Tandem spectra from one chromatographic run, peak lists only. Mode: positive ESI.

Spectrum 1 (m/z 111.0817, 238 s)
```text
add_peak(96.0107, 999)
add_peak(87.0050, 887)
add_peak(111.0820, 481)
add_peak(97.0107, 280)
add_peak(99.0147, 256)
add_peak(88.0050, 213)
add_peak(78.0007, 164)
add_peak(109.0193, 124)
add_peak(106.0174, 92)
add_peak(97.0284, 90)
add_peak(89.0039, 83)
add_peak(93.0194, 76)
add_peak(105.0154, 76)
add_peak(82.9985, 74)
```

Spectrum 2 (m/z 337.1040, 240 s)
```text
add_peak(337.1062, 999)
add_peak(193.0873, 184)
add_peak(165.0590, 181)
add_peak(247.0109, 178)
add_peak(123.0167, 134)
add_peak(196.0584, 120)
add_peak(165.8672, 114)
add_peak(260.9474, 114)
add_peak(318.9883, 114)
add_peak(216.0765, 111)
add_peak(242.2901, 111)
add_peak(311.9114, 111)
add_peak(161.9907, 109)
add_peak(215.0554, 109)
```

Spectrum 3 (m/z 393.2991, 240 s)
```text
add_peak(393.3036, 999)
add_peak(239.0481, 109)
add_peak(391.2669, 109)
add_peak(317.9469, 105)
add_peak(274.8759, 100)
add_peak(308.9384, 95)
add_peak(271.9661, 93)
add_peak(258.0809, 90)
add_peak(168.9656, 88)
add_peak(303.9898, 88)
add_peak(236.9301, 86)
add_peak(321.0846, 86)
add_peak(369.1578, 86)
add_peak(235.0510, 83)
```

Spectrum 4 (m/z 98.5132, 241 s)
```text
add_peak(87.0055, 999)
add_peak(86.0074, 943)
add_peak(96.0098, 812)
add_peak(78.0020, 495)
add_peak(79.0199, 476)
add_peak(88.0067, 355)
add_peak(82.9971, 290)
```

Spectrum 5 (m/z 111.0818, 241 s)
```text
add_peak(87.0050, 999)
add_peak(96.0109, 690)
add_peak(77.9993, 393)
add_peak(99.0160, 282)
add_peak(111.0804, 196)
add_peak(93.0222, 121)
add_peak(107.0143, 117)
add_peak(88.0237, 116)
add_peak(105.0165, 103)
add_peak(97.0096, 96)
add_peak(88.0052, 90)
add_peak(84.0013, 82)
add_peak(78.9991, 72)
add_peak(83.0483, 56)
```

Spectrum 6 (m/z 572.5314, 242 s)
```text
add_peak(526.5066, 999)
add_peak(527.0129, 425)
add_peak(392.9306, 202)
add_peak(320.9192, 198)
add_peak(542.9927, 188)
add_peak(320.9582, 177)
add_peak(559.5234, 174)
add_peak(290.9655, 170)
add_peak(242.8811, 163)
add_peak(266.9163, 163)
add_peak(485.2060, 163)
add_peak(101.1062, 159)
add_peak(547.0184, 152)
add_peak(308.9665, 149)
```

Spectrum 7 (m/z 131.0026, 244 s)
```text
add_peak(104.0107, 999)
add_peak(100.9953, 953)
add_peak(113.9662, 804)
add_peak(121.9618, 781)
add_peak(88.0169, 770)
add_peak(75.0137, 735)
add_peak(88.9521, 701)
add_peak(109.0389, 643)
add_peak(131.0001, 574)
add_peak(107.0113, 563)
add_peak(96.0060, 551)
add_peak(90.0172, 505)
add_peak(113.0186, 482)
add_peak(79.0007, 471)
```

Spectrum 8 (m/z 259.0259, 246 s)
```text
add_peak(223.0521, 999)
add_peak(131.0013, 931)
add_peak(150.0150, 436)
add_peak(235.9980, 328)
add_peak(259.0233, 240)
add_peak(167.0205, 228)
add_peak(254.9846, 228)
add_peak(166.9830, 208)
add_peak(195.0526, 204)
add_peak(199.9054, 184)
add_peak(161.9932, 176)
add_peak(177.9780, 168)
add_peak(175.9904, 160)
add_peak(197.0768, 152)
```

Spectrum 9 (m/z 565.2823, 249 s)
```text
add_peak(565.2825, 999)
add_peak(312.9475, 102)
add_peak(249.9961, 90)
add_peak(259.8346, 86)
add_peak(288.0011, 83)
add_peak(288.9475, 79)
add_peak(364.9379, 78)
add_peak(382.0599, 76)
add_peak(298.9756, 74)
add_peak(536.1985, 74)
add_peak(131.0044, 72)
add_peak(345.1518, 65)
add_peak(322.8393, 64)
add_peak(405.9365, 64)
```

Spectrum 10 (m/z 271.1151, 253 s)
```text
add_peak(271.1157, 999)
add_peak(197.0814, 342)
add_peak(123.0850, 106)
add_peak(156.1026, 96)
add_peak(195.0121, 96)
add_peak(147.0332, 90)
add_peak(198.0844, 90)
add_peak(202.0302, 86)
add_peak(203.0977, 86)
add_peak(223.9545, 86)
add_peak(137.0585, 82)
add_peak(209.0665, 80)
add_peak(211.1301, 80)
add_peak(119.0841, 76)
```

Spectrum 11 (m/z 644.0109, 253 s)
```text
add_peak(644.0079, 999)
add_peak(454.0407, 219)
add_peak(598.5275, 191)
add_peak(339.7406, 175)
add_peak(479.8502, 171)
add_peak(381.0848, 167)
add_peak(519.0255, 163)
add_peak(283.0281, 155)
add_peak(459.9773, 155)
add_peak(460.8711, 155)
add_peak(517.0314, 147)
add_peak(622.0248, 143)
add_peak(497.7848, 139)
add_peak(528.0034, 139)
```

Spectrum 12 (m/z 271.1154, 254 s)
```text
add_peak(271.1164, 999)
add_peak(165.1237, 197)
add_peak(197.0836, 169)
add_peak(211.0919, 156)
add_peak(251.1387, 136)
add_peak(213.1248, 134)
add_peak(238.1605, 120)
add_peak(97.0723, 115)
add_peak(144.9978, 115)
add_peak(110.9779, 112)
add_peak(207.9753, 104)
add_peak(94.0367, 98)
add_peak(147.0832, 98)
add_peak(246.8723, 98)
```

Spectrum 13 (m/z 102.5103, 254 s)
```text
add_peak(88.0249, 999)
add_peak(79.0192, 799)
add_peak(97.0293, 423)
add_peak(91.0049, 49)
```

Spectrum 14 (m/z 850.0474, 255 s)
```text
add_peak(808.0012, 999)
add_peak(850.0488, 254)
add_peak(809.0006, 220)
add_peak(236.9589, 125)
add_peak(248.9151, 91)
add_peak(441.9850, 84)
add_peak(458.8793, 78)
add_peak(641.8886, 78)
add_peak(361.8209, 74)
add_peak(798.5923, 74)
add_peak(583.9695, 68)
add_peak(637.9765, 68)
add_peak(209.0462, 65)
add_peak(320.9371, 63)
```

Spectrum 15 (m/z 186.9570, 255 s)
```text
add_peak(181.9505, 999)
add_peak(145.1031, 483)
add_peak(127.0956, 378)
add_peak(163.1155, 373)
add_peak(164.9829, 325)
add_peak(165.1139, 296)
add_peak(75.0280, 239)
add_peak(128.9567, 239)
add_peak(162.0069, 234)
add_peak(108.0901, 191)
add_peak(157.0061, 191)
add_peak(122.9686, 186)
add_peak(169.0838, 186)
add_peak(158.9921, 182)
```

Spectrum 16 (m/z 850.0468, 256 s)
```text
add_peak(808.0004, 999)
add_peak(850.0371, 354)
add_peak(808.9968, 342)
add_peak(675.9871, 130)
add_peak(245.9386, 93)
add_peak(471.9645, 92)
add_peak(685.8951, 89)
add_peak(695.9796, 81)
add_peak(176.9644, 70)
add_peak(643.4827, 68)
add_peak(339.9395, 67)
add_peak(113.9754, 63)
add_peak(810.0206, 63)
add_peak(227.9256, 61)
```

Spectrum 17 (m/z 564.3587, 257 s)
```text
add_peak(547.3358, 999)
add_peak(564.3667, 803)
add_peak(133.0864, 742)
add_peak(89.0616, 324)
add_peak(471.0237, 238)
add_peak(134.0910, 189)
add_peak(498.4926, 185)
add_peak(177.1138, 177)
add_peak(295.9264, 173)
add_peak(462.9146, 173)
add_peak(424.0443, 170)
add_peak(548.3320, 170)
add_peak(296.2046, 162)
add_peak(203.0184, 158)
```

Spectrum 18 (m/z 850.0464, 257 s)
```text
add_peak(807.9969, 999)
add_peak(83.0226, 107)
add_peak(809.0093, 107)
add_peak(850.0491, 107)
add_peak(675.9873, 105)
add_peak(227.9219, 102)
add_peak(808.7292, 99)
add_peak(208.9699, 86)
add_peak(489.5120, 84)
add_peak(557.9963, 82)
add_peak(807.6774, 79)
add_peak(605.9450, 73)
add_peak(110.0710, 70)
add_peak(676.9712, 68)
```

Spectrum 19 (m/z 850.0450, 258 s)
```text
add_peak(808.0020, 999)
add_peak(850.0434, 215)
add_peak(809.0163, 205)
add_peak(675.9796, 97)
add_peak(666.1913, 95)
add_peak(543.9591, 85)
add_peak(245.9375, 73)
add_peak(432.9342, 65)
add_peak(360.2935, 55)
add_peak(411.9374, 54)
add_peak(485.6917, 54)
add_peak(561.2764, 52)
add_peak(590.2277, 52)
add_peak(655.9908, 52)
```

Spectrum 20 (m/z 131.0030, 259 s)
```text
add_peak(121.9682, 999)
add_peak(113.9638, 349)
add_peak(120.0345, 308)
add_peak(84.0174, 296)
add_peak(117.0357, 279)
add_peak(99.0208, 250)
add_peak(104.0326, 250)
add_peak(80.9362, 215)
add_peak(121.0343, 215)
add_peak(90.9032, 209)
add_peak(112.9929, 209)
add_peak(131.0030, 209)
add_peak(122.0098, 198)
add_peak(107.9419, 134)
```

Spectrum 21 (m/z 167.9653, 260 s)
```text
add_peak(84.9604, 999)
add_peak(109.0651, 198)
add_peak(111.0465, 187)
add_peak(143.9968, 183)
add_peak(125.9890, 174)
add_peak(162.0061, 169)
add_peak(127.0773, 144)
add_peak(167.9619, 135)
add_peak(141.9948, 115)
add_peak(114.0166, 97)
add_peak(100.9929, 92)
add_peak(139.0902, 92)
add_peak(120.0414, 83)
add_peak(126.0406, 83)
```

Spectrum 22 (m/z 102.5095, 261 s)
```text
add_peak(88.0243, 999)
add_peak(79.0194, 676)
add_peak(97.0295, 482)
add_peak(100.0325, 58)
add_peak(98.0286, 32)
```

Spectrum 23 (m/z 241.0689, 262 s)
```text
add_peak(241.0665, 999)
add_peak(163.0272, 197)
add_peak(181.0475, 188)
add_peak(199.0586, 155)
add_peak(200.9750, 152)
add_peak(213.0096, 145)
add_peak(104.9879, 136)
add_peak(217.9555, 136)
add_peak(239.2032, 126)
add_peak(127.0729, 123)
add_peak(160.9270, 123)
add_peak(168.0484, 120)
add_peak(183.0179, 113)
add_peak(219.0193, 107)
```

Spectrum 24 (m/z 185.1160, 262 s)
```text
add_peak(185.1167, 999)
add_peak(163.1156, 404)
add_peak(75.0280, 193)
add_peak(123.0833, 141)
add_peak(146.9612, 120)
add_peak(98.9885, 116)
add_peak(181.9472, 114)
add_peak(128.0441, 100)
add_peak(121.0361, 93)
add_peak(125.9764, 93)
add_peak(143.9379, 79)
add_peak(142.9579, 77)
add_peak(146.0574, 77)
add_peak(179.9741, 73)
```

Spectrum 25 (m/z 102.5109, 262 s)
```text
add_peak(88.0249, 999)
add_peak(79.0198, 718)
add_peak(97.0300, 594)
add_peak(89.0268, 73)
add_peak(91.0009, 40)
```

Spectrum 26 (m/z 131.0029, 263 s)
```text
add_peak(112.0301, 999)
add_peak(93.0217, 844)
add_peak(113.9656, 592)
add_peak(118.0479, 534)
add_peak(112.9924, 504)
add_peak(97.0347, 446)
add_peak(103.9973, 436)
add_peak(131.0046, 407)
add_peak(97.0113, 388)
add_peak(107.0130, 388)
add_peak(111.0801, 378)
add_peak(115.0575, 349)
add_peak(113.0258, 320)
add_peak(116.9726, 320)
```

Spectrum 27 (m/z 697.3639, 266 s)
```text
add_peak(697.3604, 999)
add_peak(480.5355, 51)
add_peak(436.9942, 35)
add_peak(694.6638, 35)
add_peak(598.7638, 32)
add_peak(224.9032, 30)
add_peak(382.8298, 30)
add_peak(229.0740, 27)
add_peak(670.3624, 27)
add_peak(115.0383, 27)
add_peak(261.8706, 27)
add_peak(289.8647, 27)
add_peak(537.9088, 27)
add_peak(264.8905, 26)
```

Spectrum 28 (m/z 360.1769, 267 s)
```text
add_peak(360.1770, 999)
add_peak(272.1193, 115)
add_peak(302.1310, 110)
add_peak(249.1091, 101)
add_peak(211.0543, 99)
add_peak(358.1671, 94)
add_peak(305.1258, 87)
add_peak(333.1123, 87)
add_peak(84.9634, 85)
add_peak(313.0521, 85)
add_peak(164.9299, 83)
add_peak(196.9954, 80)
add_peak(134.0337, 78)
add_peak(217.0880, 78)
```

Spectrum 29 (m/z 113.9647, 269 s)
```text
add_peak(113.9642, 999)
add_peak(91.0029, 478)
add_peak(100.0104, 429)
add_peak(90.9480, 381)
add_peak(92.0012, 361)
add_peak(100.0314, 197)
add_peak(103.0123, 136)
add_peak(108.0109, 132)
```

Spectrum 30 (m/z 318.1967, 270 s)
```text
add_peak(133.0875, 999)
add_peak(89.0632, 409)
add_peak(226.9346, 311)
add_peak(102.0646, 297)
add_peak(283.0456, 256)
add_peak(315.8458, 232)
add_peak(75.0024, 200)
add_peak(155.0946, 200)
add_peak(199.0457, 181)
add_peak(295.0013, 181)
add_peak(84.9618, 177)
add_peak(299.1099, 172)
add_peak(307.9523, 167)
add_peak(259.0334, 158)
```

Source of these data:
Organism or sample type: Mus musculus
Mass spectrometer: maXis 4G
Preparation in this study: Plasma extracted with 100% methanol, lyophilized, resuspended in 50:50 methanol:water; undiluted and 10x dilution injected; LC-MS/MS on maXis 4G qTOF.
Extract: methanol
Setting: specific-pathogen-free
Dose: 10x dilution
Material: peripheral blood plasma
Title: GF vs SPF murine portal peripheral blood
